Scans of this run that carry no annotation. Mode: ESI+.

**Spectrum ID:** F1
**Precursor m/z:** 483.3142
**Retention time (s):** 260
(133.0891, 100);(89.0620, 77);(177.1165, 41);(87.0468, 16);(481.2689, 13);(124.0840, 12);
(145.0895, 11);(449.2444, 10);(101.0620, 9);(102.0707, 9);(437.2477, 9);(393.2193, 9);
(134.0918, 8);(146.0960, 7)

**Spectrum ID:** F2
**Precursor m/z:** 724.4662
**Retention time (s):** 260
(133.0896, 100);(89.0624, 66);(177.1171, 42);(87.0463, 12);(145.0890, 10);(221.1423, 9);
(101.0628, 8);(131.0732, 8);(175.1006, 7);(279.1417, 7);(134.0922, 7);(376.1955, 7);
(569.3286, 7);(195.1190, 6)

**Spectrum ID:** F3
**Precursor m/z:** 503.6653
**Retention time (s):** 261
(133.0892, 100);(89.0623, 73);(177.1167, 38);(481.2720, 21);(437.2460, 16);(493.2728, 12);
(145.0893, 11);(393.2174, 11);(221.1429, 11);(102.0700, 10);(87.0467, 10);(124.0837, 9);
(134.0919, 7);(101.0625, 7)

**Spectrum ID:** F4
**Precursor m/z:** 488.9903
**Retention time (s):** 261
(133.0888, 100);(89.0625, 84);(177.1164, 38);(102.0699, 25);(87.0463, 16);(145.0899, 16);
(124.0842, 11);(481.2740, 10);(101.0634, 10);(73.0307, 10);(80.0577, 9);(437.2437, 9);
(90.0654, 6);(144.0813, 6)

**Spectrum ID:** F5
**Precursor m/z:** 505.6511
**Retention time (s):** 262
(133.0892, 100);(89.0623, 85);(177.1164, 41);(481.2739, 20);(145.0896, 13);(437.2456, 12);
(87.0467, 11);(493.2722, 11);(124.0839, 9);(221.1431, 9);(102.0701, 9);(101.0626, 9);
(349.1908, 8);(449.2460, 8)

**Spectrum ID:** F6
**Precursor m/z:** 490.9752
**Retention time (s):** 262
(89.0621, 100);(133.0894, 85);(130.0685, 34);(177.1167, 30);(103.0422, 14);(87.0469, 13);
(124.0847, 11);(102.0695, 11);(101.0634, 11);(80.0575, 10);(481.2728, 9);(73.0303, 7);
(131.0721, 7);(175.1013, 6)

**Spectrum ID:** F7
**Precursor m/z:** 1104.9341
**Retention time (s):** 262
(473.2497, 100);(376.1957, 97);(861.4684, 65);(570.3053, 62);(667.3615, 59);(862.4724, 31);
(279.1412, 30);(474.2528, 25);(377.1994, 23);(818.1138, 21);(668.3647, 21);(571.3098, 20);
(817.7793, 19);(714.3981, 18)

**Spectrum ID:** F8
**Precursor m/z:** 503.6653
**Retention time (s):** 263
(133.0892, 100);(89.0623, 86);(177.1167, 33);(87.0462, 21);(481.2730, 13);(124.0830, 13);
(102.0705, 12);(101.0615, 11);(145.0903, 11);(73.0309, 9);(437.2476, 9);(493.2754, 9);
(80.0572, 7);(393.2195, 6)

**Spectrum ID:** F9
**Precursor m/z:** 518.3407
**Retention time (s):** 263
(133.0892, 100);(89.0622, 72);(177.1165, 41);(481.2715, 17);(437.2457, 14);(145.0893, 13);
(124.0836, 10);(221.1426, 10);(493.2716, 9);(102.0701, 9);(87.0457, 9);(393.2184, 8);
(449.2464, 8);(144.0806, 7)

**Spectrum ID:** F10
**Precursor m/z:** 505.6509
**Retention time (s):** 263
(133.0892, 100);(89.0623, 65);(177.1156, 28);(87.0460, 15);(145.0892, 12);(481.2747, 11);
(102.0704, 11);(101.0624, 10);(124.0836, 8);(134.0937, 7);(221.1435, 7);(493.2734, 6);
(393.2168, 6);(349.1889, 6)

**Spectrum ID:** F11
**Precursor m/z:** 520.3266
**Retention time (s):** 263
(133.0891, 100);(89.0620, 74);(177.1162, 41);(481.2712, 16);(102.0704, 15);(437.2471, 12);
(145.0895, 11);(493.2711, 9);(101.0630, 9);(449.2449, 9);(87.0469, 9);(124.0843, 8);
(393.2190, 8);(221.1425, 7)

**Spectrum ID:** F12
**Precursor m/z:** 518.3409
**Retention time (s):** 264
(133.0895, 100);(89.0623, 99);(177.1165, 35);(145.0897, 16);(102.0702, 14);(87.0471, 13);
(481.2719, 10);(80.0557, 10);(124.0831, 10);(146.0977, 10);(515.2573, 10);(73.0312, 9);
(393.2199, 8);(101.0634, 7)

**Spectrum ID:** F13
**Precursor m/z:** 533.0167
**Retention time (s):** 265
(133.0891, 100);(89.0624, 66);(177.1165, 44);(525.2990, 18);(481.2729, 15);(437.2474, 12);
(145.0903, 11);(221.1438, 9);(493.2717, 9);(124.0835, 8);(102.0699, 8);(87.0462, 8);
(144.0811, 8);(393.2187, 8)

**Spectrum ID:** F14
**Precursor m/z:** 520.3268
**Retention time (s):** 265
(133.0889, 100);(89.0620, 93);(177.1158, 38);(102.0701, 14);(221.1422, 11);(87.0466, 11);
(103.0415, 10);(145.0893, 9);(131.0745, 9);(493.2701, 8);(101.0623, 8);(481.2685, 8);
(124.0840, 8);(144.0793, 8)

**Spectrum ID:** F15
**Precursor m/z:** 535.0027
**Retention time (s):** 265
(133.0894, 100);(89.0622, 71);(177.1160, 37);(525.2991, 15);(481.2724, 14);(221.1430, 10);
(437.2439, 10);(102.0697, 9);(145.0899, 9);(87.0467, 9);(144.0803, 8);(493.2735, 8);
(101.0625, 7);(124.0844, 7)

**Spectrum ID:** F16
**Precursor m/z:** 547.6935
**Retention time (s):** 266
(133.0894, 100);(89.0622, 67);(177.1173, 44);(525.2998, 19);(87.0469, 15);(481.2733, 13);
(145.0898, 12);(221.1441, 10);(102.0705, 9);(124.0840, 9);(437.2473, 9);(134.0934, 8);
(101.0628, 8);(537.3011, 8)

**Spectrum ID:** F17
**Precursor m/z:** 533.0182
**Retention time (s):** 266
(133.0892, 100);(89.0625, 88);(177.1163, 39);(101.0621, 15);(145.0885, 14);(124.0839, 13);
(102.0708, 11);(87.0475, 11);(525.3016, 11);(221.1434, 9);(481.2789, 8);(80.0570, 8);
(73.0310, 7);(103.0419, 7)

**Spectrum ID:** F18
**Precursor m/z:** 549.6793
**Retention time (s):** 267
(133.0892, 100);(89.0625, 90);(177.1171, 50);(525.3017, 16);(87.0470, 13);(145.0898, 12);
(221.1426, 10);(102.0709, 10);(144.0811, 9);(481.2727, 9);(80.0568, 9);(101.0629, 8);
(134.0921, 7);(537.3047, 7)

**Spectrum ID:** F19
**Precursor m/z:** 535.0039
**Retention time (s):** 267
(133.0887, 100);(89.0627, 71);(177.1179, 30);(87.0463, 13);(80.0570, 12);(103.0431, 12);
(102.0702, 10);(221.1444, 10);(283.1826, 8);(124.0862, 7);(145.0902, 6);(525.3038, 6);
(437.2468, 6);(393.2167, 5)

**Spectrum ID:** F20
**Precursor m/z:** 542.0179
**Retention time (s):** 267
(133.0891, 100);(89.0620, 76);(177.1164, 62);(145.0893, 20);(87.0473, 16);(73.0310, 11);
(90.0663, 10);(101.0625, 10);(102.0702, 10);(103.0416, 9);(221.1431, 9);(178.1210, 8);
(146.0967, 8);(525.3071, 7)

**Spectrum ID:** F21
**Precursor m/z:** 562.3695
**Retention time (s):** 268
(133.0892, 100);(89.0624, 76);(177.1165, 41);(525.2999, 12);(87.0468, 11);(155.1030, 11);
(481.2766, 10);(221.1430, 10);(102.0701, 9);(145.0903, 9);(124.0846, 9);(134.0940, 8);
(144.0793, 7);(437.2460, 6)

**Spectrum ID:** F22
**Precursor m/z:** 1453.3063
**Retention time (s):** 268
(729.4100, 100);(730.4128, 46);(535.3004, 40);(632.3553, 27);(438.2455, 24);(614.3436, 14);
(536.3031, 13);(731.4146, 12);(633.3589, 12);(876.4805, 11);(1259.3627, 8);(439.2483, 7);
(1259.6985, 6);(877.4819, 6)

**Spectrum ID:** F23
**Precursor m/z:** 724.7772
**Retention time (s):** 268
(714.3979, 100);(714.8982, 97);(573.8079, 86);(120.0840, 73);(438.2437, 66);(195.1184, 66);
(323.1809, 62);(574.3084, 56);(70.0675, 56);(700.4008, 51);(155.0854, 50);(126.0576, 44);
(715.3976, 43);(535.3011, 42)

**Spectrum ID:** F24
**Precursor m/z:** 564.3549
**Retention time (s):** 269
(133.0896, 100);(89.0626, 69);(177.1171, 40);(145.0892, 13);(155.1026, 12);(124.0852, 10);
(87.0475, 10);(102.0720, 8);(537.3041, 8);(166.0937, 7);(131.0738, 7);(481.2673, 7);
(221.1426, 6);(525.2972, 6)

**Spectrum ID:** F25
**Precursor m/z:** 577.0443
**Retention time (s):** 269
(133.0894, 100);(89.0623, 62);(177.1163, 45);(569.3292, 16);(124.0830, 12);(525.3006, 12);
(145.0891, 11);(102.0701, 10);(87.0463, 10);(221.1433, 10);(437.2500, 9);(481.2721, 8);
(134.0926, 7);(144.0803, 6)

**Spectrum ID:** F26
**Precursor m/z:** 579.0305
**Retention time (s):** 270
(133.0895, 100);(89.0625, 89);(177.1168, 56);(102.0700, 14);(569.3314, 13);(525.3009, 11);
(87.0467, 10);(144.0799, 10);(131.0735, 9);(101.0625, 9);(221.1453, 8);(145.0897, 8);
(178.1217, 7);(493.2735, 7)

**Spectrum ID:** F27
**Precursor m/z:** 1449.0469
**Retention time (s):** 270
(729.4093, 100);(730.4120, 41);(535.2997, 39);(632.3551, 28);(438.2455, 24);(614.3434, 14);
(536.3021, 12);(876.4797, 12);(731.4152, 10);(633.3563, 9);(1259.3625, 7);(1259.0269, 6);
(1259.7001, 6);(877.4841, 6)

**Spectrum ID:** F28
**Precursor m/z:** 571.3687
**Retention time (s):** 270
(133.0891, 100);(89.0619, 63);(177.1161, 29);(87.0460, 19);(221.1451, 14);(155.1034, 11);
(569.3262, 9);(124.0839, 9);(481.2741, 8);(136.0800, 7);(525.3042, 7);(131.0744, 7);
(189.1157, 6);(113.0650, 6)

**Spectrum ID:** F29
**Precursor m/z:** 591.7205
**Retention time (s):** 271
(133.0892, 100);(89.0622, 60);(177.1168, 51);(87.0462, 13);(221.1426, 11);(481.2705, 10);
(525.2999, 10);(145.0901, 10);(569.3267, 9);(124.0841, 8);(155.1027, 8);(101.0621, 8);
(146.0966, 7);(102.0704, 6)

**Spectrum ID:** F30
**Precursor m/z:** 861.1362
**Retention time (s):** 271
(376.1957, 100);(696.3868, 95);(473.2506, 87);(667.3585, 81);(570.3034, 54);(302.1572, 52);
(279.1404, 50);(668.3627, 40);(195.1179, 33);(697.3895, 32);(217.1378, 26);(474.2527, 24);
(323.1772, 24);(155.0849, 23)

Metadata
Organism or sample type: Homo sapiens
Mass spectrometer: maXis
Sample: extract: methanol; time: time point 7; material: saliva
Study: SEED - Saliva Metabolomics
